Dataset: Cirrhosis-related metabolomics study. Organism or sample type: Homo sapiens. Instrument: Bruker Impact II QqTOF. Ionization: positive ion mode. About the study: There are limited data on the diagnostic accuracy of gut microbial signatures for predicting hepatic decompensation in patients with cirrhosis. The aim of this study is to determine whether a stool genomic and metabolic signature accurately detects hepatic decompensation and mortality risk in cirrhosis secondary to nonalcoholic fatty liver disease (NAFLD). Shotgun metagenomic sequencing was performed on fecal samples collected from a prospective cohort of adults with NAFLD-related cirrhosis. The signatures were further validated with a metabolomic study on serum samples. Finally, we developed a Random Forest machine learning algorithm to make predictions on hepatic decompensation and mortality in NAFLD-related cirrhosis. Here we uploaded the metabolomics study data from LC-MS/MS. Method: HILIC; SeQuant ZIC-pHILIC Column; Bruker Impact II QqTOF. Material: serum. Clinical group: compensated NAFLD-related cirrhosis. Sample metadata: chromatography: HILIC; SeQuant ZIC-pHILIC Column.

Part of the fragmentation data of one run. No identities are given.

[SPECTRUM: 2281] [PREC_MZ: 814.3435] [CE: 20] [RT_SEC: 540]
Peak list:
- (116.0708,1000)
- (184.0730,65)
- (117.0740,54)
- (812.6113,38)
- (231.1329,34)
- (811.6001,23)
- (811.6671,18)

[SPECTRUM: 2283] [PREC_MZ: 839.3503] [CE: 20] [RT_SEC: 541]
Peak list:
- (116.0708,1000)

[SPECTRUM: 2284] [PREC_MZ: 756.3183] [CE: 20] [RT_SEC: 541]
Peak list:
- (184.0728,1000)
- (116.0711,71)
- (185.0757,68)

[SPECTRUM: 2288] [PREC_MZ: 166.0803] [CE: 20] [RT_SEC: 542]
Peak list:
- (120.0806,1000)
- (103.0543,242)
- (121.0840,90)
- (93.0699,36)
- (79.0541,28)
- (107.0494,28)
- (91.0540,24)
- (131.0489,21)
- (104.0580,19)

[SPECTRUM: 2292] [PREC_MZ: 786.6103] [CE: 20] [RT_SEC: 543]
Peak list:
- (786.5997,1000)
- (184.0724,843)
- (784.5840,430)
- (185.0753,71)
- (783.5656,42)
- (166.0855,38)
- (384.1500,34)

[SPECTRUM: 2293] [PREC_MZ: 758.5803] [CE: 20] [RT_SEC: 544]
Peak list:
- (758.5715,1000)
- (184.0727,898)
- (116.0711,89)
- (185.0753,48)
- (756.5527,27)

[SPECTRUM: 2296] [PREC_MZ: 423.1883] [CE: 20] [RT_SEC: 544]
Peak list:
- (212.0944,1000)
- (85.0288,927)
- (423.1825,362)
- (116.0699,344)

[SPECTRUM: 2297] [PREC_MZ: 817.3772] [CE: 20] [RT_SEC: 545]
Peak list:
- (116.0706,1000)
- (117.0741,119)
- (70.0659,37)
- (184.0715,30)

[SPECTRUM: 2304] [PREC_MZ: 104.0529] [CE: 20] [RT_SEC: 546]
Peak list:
- (77.0387,1000)

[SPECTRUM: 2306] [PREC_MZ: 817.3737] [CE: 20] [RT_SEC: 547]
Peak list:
- (116.0705,1000)
- (117.0735,78)
- (70.0654,39)

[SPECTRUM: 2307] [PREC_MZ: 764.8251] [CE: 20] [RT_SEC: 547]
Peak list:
- (116.0707,1000)
- (762.5923,352)
- (184.0725,238)
- (761.5853,213)

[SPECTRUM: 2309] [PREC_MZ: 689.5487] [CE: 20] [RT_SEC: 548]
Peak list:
- (184.0725,1000)
- (116.0706,534)
